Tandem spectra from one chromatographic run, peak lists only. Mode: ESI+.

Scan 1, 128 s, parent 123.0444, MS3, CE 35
{"mz_values": [123.0443, 83.4755, 77.0390, 72.7910, 63.4222, 50.5184],
 "intensity_values": [100, 30, 85, 33, 29, 38]}

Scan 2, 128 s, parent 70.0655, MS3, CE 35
{"mz_values": [67.6164, 67.5393, 64.6124, 63.6404, 62.4599, 61.2927, 56.3152, 54.2637, 54.0213, 52.6153, 50.7666, 50.7611, 50.4139],
 "intensity_values": [100, 64, 78, 66, 79, 62, 71, 83, 83, 70, 67, 62, 68]}

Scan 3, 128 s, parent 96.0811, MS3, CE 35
{"mz_values": [90.1417, 80.0504],
 "intensity_values": [87, 100]}

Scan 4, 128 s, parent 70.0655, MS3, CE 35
{"mz_values": [70.0653],
 "intensity_values": [100]}

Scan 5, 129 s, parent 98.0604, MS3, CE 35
{"mz_values": [78.4529, 70.0653, 67.0271, 64.8688, 55.0545, 53.5056, 51.3768, 50.5816],
 "intensity_values": [11, 100, 12, 12, 13, 11, 10, 11]}

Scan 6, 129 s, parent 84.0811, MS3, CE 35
{"mz_values": [84.0812],
 "intensity_values": [100]}

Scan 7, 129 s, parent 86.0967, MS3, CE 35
{"mz_values": [86.0967, 69.0703, 61.2697],
 "intensity_values": [100, 14, 14]}

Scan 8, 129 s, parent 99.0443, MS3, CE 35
{"mz_values": [92.2311, 92.0220, 84.3122, 82.8303, 82.4872, 81.9829, 77.6443, 75.1948, 72.1062, 71.5818, 70.8078, 70.7680, 69.1242, 68.9654, 63.3212, 61.0392, 57.4692, 55.5645],
 "intensity_values": [67, 82, 60, 100, 62, 62, 67, 66, 63, 66, 83, 80, 65, 66, 73, 68, 73, 75]}

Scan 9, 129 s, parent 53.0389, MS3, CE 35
{"mz_values": [51.0777],
 "intensity_values": [100]}

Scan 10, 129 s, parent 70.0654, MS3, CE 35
{"mz_values": [70.0654, 65.6313, 63.6347, 63.0852, 62.7219, 62.1469, 60.1127, 59.0566, 58.9262, 56.1483, 54.2630, 53.9508],
 "intensity_values": [100, 4, 4, 4, 4, 3, 4, 3, 4, 4, 4, 4]}

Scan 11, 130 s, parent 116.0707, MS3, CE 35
{"mz_values": [107.7784, 103.4461, 84.1906, 83.6718, 80.0643, 79.2527, 77.0973, 65.8651, 65.1415, 62.1485, 62.0754, 57.1770, 57.0713, 55.2573, 54.4067, 51.9030, 51.8482, 50.6032],
 "intensity_values": [69, 67, 79, 71, 68, 80, 100, 77, 73, 70, 69, 68, 66, 86, 68, 76, 78, 71]}

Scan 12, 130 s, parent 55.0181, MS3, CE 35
{"mz_values": [52.1127, 51.9625, 51.9386, 50.5669],
 "intensity_values": [100, 88, 79, 65]}

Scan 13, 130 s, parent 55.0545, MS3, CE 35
{"mz_values": [50.6840],
 "intensity_values": [100]}

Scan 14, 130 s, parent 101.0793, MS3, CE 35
{"mz_values": [79.1192, 67.6724],
 "intensity_values": [83, 100]}

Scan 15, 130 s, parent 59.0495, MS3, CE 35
{"mz_values": [56.0293, 55.1666, 53.9858, 52.6837, 52.4758, 51.8548, 51.6606, 51.2090, 50.9330],
 "intensity_values": [98, 92, 89, 73, 86, 77, 78, 73, 100]}

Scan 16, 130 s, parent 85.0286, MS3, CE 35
{"mz_values": [78.4751, 69.9558],
 "intensity_values": [96, 100]}

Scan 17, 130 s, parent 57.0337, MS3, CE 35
{"mz_values": [52.7880, 52.0965, 51.8118, 51.7489, 51.6064, 50.0754],
 "intensity_values": [81, 100, 88, 72, 80, 76]}

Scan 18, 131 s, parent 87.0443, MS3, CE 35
{"mz_values": [85.1591, 81.3460, 80.9952, 80.6036, 74.6238, 73.2205, 72.0028, 69.6772, 68.9476, 67.9798, 66.3074, 64.0589, 62.5518, 62.3388, 61.6032, 58.7224, 57.3032, 56.1879],
 "intensity_values": [79, 80, 77, 100, 76, 73, 88, 78, 96, 75, 72, 86, 79, 88, 84, 81, 78, 80]}

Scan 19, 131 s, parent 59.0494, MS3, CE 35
{"mz_values": [53.0839],
 "intensity_values": [100]}

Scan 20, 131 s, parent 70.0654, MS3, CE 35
{"mz_values": [70.0653],
 "intensity_values": [100]}

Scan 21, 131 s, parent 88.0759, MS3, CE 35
{"mz_values": [82.3988, 68.9001, 55.0036],
 "intensity_values": [99, 100, 89]}

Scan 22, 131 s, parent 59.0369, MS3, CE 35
{"mz_values": [56.9447, 55.8167, 54.0207, 53.2245, 50.9198],
 "intensity_values": [98, 86, 100, 90, 88]}

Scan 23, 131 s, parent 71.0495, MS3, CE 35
{"mz_values": [68.9714, 62.3691, 62.3143, 60.5086, 59.9803, 56.7190, 52.9502, 52.9450],
 "intensity_values": [95, 75, 98, 85, 81, 75, 100, 86]}

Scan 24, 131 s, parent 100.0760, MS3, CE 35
{"mz_values": [100.0758, 82.0668, 56.0497, 55.0547, 52.1550],
 "intensity_values": [100, 10, 48, 8, 6]}

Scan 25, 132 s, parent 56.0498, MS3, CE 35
{"mz_values": [56.0497, 55.0753],
 "intensity_values": [100, 25]}

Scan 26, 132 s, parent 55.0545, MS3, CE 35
{"mz_values": [53.2183, 50.9445, 50.1180],
 "intensity_values": [81, 100, 87]}

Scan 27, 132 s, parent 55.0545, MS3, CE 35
{"mz_values": [51.4727, 50.7020],
 "intensity_values": [97, 100]}

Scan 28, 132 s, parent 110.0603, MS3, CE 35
{"mz_values": [110.0602, 96.5537, 92.0497, 86.8728, 82.2678, 82.0651, 67.0419, 65.0390],
 "intensity_values": [100, 2, 3, 2, 2, 10, 4, 3]}

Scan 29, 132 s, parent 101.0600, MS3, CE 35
{"mz_values": [94.0042, 61.9558, 55.8388, 55.0546],
 "intensity_values": [24, 20, 22, 100]}

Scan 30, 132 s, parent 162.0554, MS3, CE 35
{"mz_values": [148.1673, 138.2928, 120.2877, 114.9134, 112.7822, 110.8180, 108.6082, 98.4194, 97.7387, 96.8856, 92.0777, 88.3174, 87.6251, 83.6621, 69.8837, 68.6611, 59.1166, 58.7941],
 "intensity_values": [100, 79, 91, 72, 73, 71, 85, 74, 74, 72, 86, 70, 76, 73, 84, 83, 82, 78]}

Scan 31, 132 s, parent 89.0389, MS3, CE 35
{"mz_values": [89.0390, 63.0231],
 "intensity_values": [73, 100]}

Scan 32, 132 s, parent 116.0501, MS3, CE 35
{"mz_values": [116.0502, 89.0385, 74.0058, 55.8969],
 "intensity_values": [54, 100, 17, 17]}

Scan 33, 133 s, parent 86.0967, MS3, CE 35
{"mz_values": [83.4083],
 "intensity_values": [100]}

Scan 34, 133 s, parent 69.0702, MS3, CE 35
{"mz_values": [66.4165, 66.3865, 65.9871, 64.5695, 64.4385, 62.9355, 62.4279, 62.1970, 60.4174, 60.0446, 59.1048, 57.8509, 56.9454, 54.1051, 53.4573, 50.1129],
 "intensity_values": [70, 78, 81, 75, 75, 80, 83, 90, 100, 81, 79, 81, 78, 80, 92, 89]}

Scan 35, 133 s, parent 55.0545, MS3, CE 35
{"mz_values": [51.1922],
 "intensity_values": [100]}

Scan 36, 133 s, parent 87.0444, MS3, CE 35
{"mz_values": [81.2807, 77.4722, 74.2183, 73.6306, 67.2922, 65.2426, 64.6608, 63.3553, 61.1892, 55.8340, 54.0041, 53.8690, 50.2882],
 "intensity_values": [87, 78, 76, 72, 69, 100, 69, 73, 80, 85, 85, 70, 74]}

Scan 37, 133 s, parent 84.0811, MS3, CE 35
{"mz_values": [84.0809, 56.0498, 55.0542],
 "intensity_values": [100, 81, 13]}

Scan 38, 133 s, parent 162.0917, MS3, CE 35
{"mz_values": [162.0909, 148.1822, 134.0968],
 "intensity_values": [61, 100, 75]}

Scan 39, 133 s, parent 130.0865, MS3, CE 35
{"mz_values": [115.2018, 86.4788, 84.0812, 69.2794],
 "intensity_values": [20, 21, 100, 23]}

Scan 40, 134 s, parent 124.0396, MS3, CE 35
{"mz_values": [124.0393, 96.5750, 96.0452, 80.0498, 78.0340, 71.2207],
 "intensity_values": [100, 4, 12, 54, 27, 4]}

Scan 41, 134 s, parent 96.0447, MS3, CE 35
{"mz_values": [96.0445, 78.0341, 75.8653, 68.0497],
 "intensity_values": [100, 14, 3, 8]}

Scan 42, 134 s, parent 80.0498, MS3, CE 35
{"mz_values": [80.0496, 53.0388, 51.0230],
 "intensity_values": [100, 18, 3]}

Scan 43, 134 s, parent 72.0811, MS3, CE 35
{"mz_values": [72.0809, 70.0653, 57.0574, 56.0499, 55.0544],
 "intensity_values": [100, 21, 23, 12, 19]}

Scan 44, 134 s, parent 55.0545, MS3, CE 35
{"mz_values": [50.6201],
 "intensity_values": [100]}

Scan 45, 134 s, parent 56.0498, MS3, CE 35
{"mz_values": [56.0499, 54.3646, 53.0410, 51.6819, 50.3079, 50.1220],
 "intensity_values": [100, 49, 61, 55, 65, 67]}

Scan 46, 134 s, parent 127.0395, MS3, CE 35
{"mz_values": [127.0390, 110.0227, 109.0287, 99.7531, 81.0336, 55.0182, 53.0389],
 "intensity_values": [100, 2, 8, 2, 2, 4, 13]}

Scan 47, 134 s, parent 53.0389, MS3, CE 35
{"mz_values": [53.0388, 51.0234],
 "intensity_values": [61, 100]}

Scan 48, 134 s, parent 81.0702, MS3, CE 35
{"mz_values": [81.0703, 79.0545, 53.0388],
 "intensity_values": [50, 63, 100]}

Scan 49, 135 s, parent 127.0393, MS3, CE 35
{"mz_values": [127.0390, 112.2991, 110.0264, 109.7405, 109.0286, 56.8398, 55.0185, 53.0386],
 "intensity_values": [100, 2, 3, 2, 9, 2, 3, 11]}

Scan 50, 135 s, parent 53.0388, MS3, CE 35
{"mz_values": [53.0390, 51.0233],
 "intensity_values": [100, 83]}

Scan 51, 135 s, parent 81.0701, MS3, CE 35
{"mz_values": [81.0699, 79.0546, 78.6347, 65.4801, 57.3127, 53.0389],
 "intensity_values": [40, 49, 17, 16, 14, 100]}

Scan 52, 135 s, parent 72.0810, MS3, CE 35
{"mz_values": [72.0811, 57.0576, 56.0497, 55.0545, 53.0389],
 "intensity_values": [21, 69, 16, 100, 7]}

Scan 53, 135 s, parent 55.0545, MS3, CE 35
{"mz_values": [55.0546],
 "intensity_values": [100]}

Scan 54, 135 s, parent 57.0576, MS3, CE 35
{"mz_values": [57.0575, 55.0545],
 "intensity_values": [57, 100]}

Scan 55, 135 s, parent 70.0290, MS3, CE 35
{"mz_values": [70.0296],
 "intensity_values": [100]}

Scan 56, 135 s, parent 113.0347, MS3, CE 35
{"mz_values": [62.1701],
 "intensity_values": [100]}

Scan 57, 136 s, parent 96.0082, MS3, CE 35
{"mz_values": [96.0082, 94.2798, 66.1408, 53.0024, 52.7793, 51.9013, 50.7573],
 "intensity_values": [100, 75, 69, 67, 67, 85, 77]}

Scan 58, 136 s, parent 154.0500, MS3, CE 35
{"mz_values": [154.0498, 148.1889, 140.0348, 136.0388, 126.0552, 110.0602, 108.0445, 96.0435, 95.0853, 92.0496, 82.0649, 80.0495, 78.0336, 67.0419, 65.0387, 53.0387],
 "intensity_values": [100, 1, 2, 2, 12, 15, 25, 1, 1, 3, 1, 3, 1, 1, 1, 1]}

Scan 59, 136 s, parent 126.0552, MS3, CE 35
{"mz_values": [126.0551, 112.0396, 111.0317, 108.0453, 98.0604, 94.0286, 83.0371, 80.0498, 70.0654, 68.0135, 55.0547, 53.0388],
 "intensity_values": [100, 6, 11, 3, 3, 3, 4, 4, 4, 5, 5, 8]}

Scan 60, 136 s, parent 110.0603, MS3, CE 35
{"mz_values": [110.0603, 105.6333, 101.2393, 96.0448, 95.0374, 92.0498, 84.2757, 82.0658, 80.0502, 78.0341, 67.0419, 65.0389, 53.0395],
 "intensity_values": [100, 2, 1, 5, 2, 5, 1, 4, 1, 14, 5, 4, 1]}

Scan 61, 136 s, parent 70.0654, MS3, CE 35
{"mz_values": [70.0654, 68.1034, 64.8893, 62.8112, 60.6121, 60.1374, 59.2397, 54.5325, 53.7991, 53.2366, 52.1452, 51.3305, 51.0231, 50.5050, 50.0688],
 "intensity_values": [100, 4, 3, 4, 4, 4, 4, 3, 3, 4, 4, 3, 3, 3, 4]}

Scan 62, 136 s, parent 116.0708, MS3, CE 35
{"mz_values": [79.7020, 51.2497],
 "intensity_values": [100, 100]}

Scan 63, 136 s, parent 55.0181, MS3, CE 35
{"mz_values": [52.6005, 51.8248, 51.4086, 50.4996],
 "intensity_values": [88, 100, 81, 78]}

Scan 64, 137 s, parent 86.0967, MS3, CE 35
{"mz_values": [86.0963, 64.7270, 59.9521, 52.5969],
 "intensity_values": [100, 13, 16, 15]}

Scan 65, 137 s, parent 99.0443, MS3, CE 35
{"mz_values": [95.0196, 90.7195, 90.6997, 88.6226, 85.3502, 81.2116, 79.0935, 76.6895, 70.7135, 66.9680, 65.2798, 64.6870, 62.2507, 61.1800, 58.8899, 55.4157, 52.2019, 51.4562],
 "intensity_values": [90, 91, 91, 82, 80, 79, 95, 79, 86, 90, 87, 100, 86, 88, 80, 97, 89, 88]}

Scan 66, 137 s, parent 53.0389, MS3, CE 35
{"mz_values": [50.1592],
 "intensity_values": [100]}

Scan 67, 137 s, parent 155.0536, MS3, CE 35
{"mz_values": [155.0531, 148.1681, 111.0632, 109.0478, 66.1851, 54.2322],
 "intensity_values": [100, 6, 12, 18, 6, 5]}

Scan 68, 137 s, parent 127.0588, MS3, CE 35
{"mz_values": [127.0585, 112.7507],
 "intensity_values": [100, 15]}

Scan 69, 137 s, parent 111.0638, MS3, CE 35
{"mz_values": [111.0636, 106.1901, 71.5929, 61.1203],
 "intensity_values": [100, 12, 13, 11]}

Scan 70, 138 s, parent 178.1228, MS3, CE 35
{"mz_values": [178.1228, 148.1782, 134.0960, 133.0889, 132.0808, 108.0811, 107.0731],
 "intensity_values": [100, 9, 5, 14, 30, 13, 15]}

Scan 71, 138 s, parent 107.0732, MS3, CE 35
{"mz_values": [107.0730, 92.0499, 86.0976, 79.0547, 65.0389],
 "intensity_values": [93, 100, 6, 6, 19]}

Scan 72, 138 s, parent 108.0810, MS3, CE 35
{"mz_values": [108.0808, 106.0654, 93.0590, 92.0496, 90.0463, 68.7496, 65.0388, 52.7399],
 "intensity_values": [100, 23, 6, 74, 12, 6, 23, 5]}

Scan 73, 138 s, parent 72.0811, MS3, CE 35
{"mz_values": [72.0814, 57.0576, 56.0499, 55.0545, 53.0391],
 "intensity_values": [24, 71, 20, 100, 12]}

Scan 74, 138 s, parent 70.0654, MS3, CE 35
{"mz_values": [70.0654, 62.0183, 61.8577, 61.3815, 60.2283, 59.2139, 57.2713, 56.6537, 53.8907, 53.5558, 52.4129, 51.5128],
 "intensity_values": [100, 6, 6, 6, 5, 6, 6, 7, 6, 6, 6, 7]}

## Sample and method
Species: Homo sapiens
Mass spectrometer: Thermo Fusion Tribrid Orbitrap
Study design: Untargeted metabolomics of human feces was used to find candidate activators of the aryl hydrocarbon receptor produced by gut microbiota. Feces came from people at risk for cardiovascular disease in a crossover feeding trial with defined diets.
Run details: material: feces; extract: 80% methanol with 0.1% formic acid; chromatography: Reversed phase; BEH C18 column (2.1 × 100 mm, 1.7 µm particle size; ); treatment: defined diet
Project: Global profiling for human feces
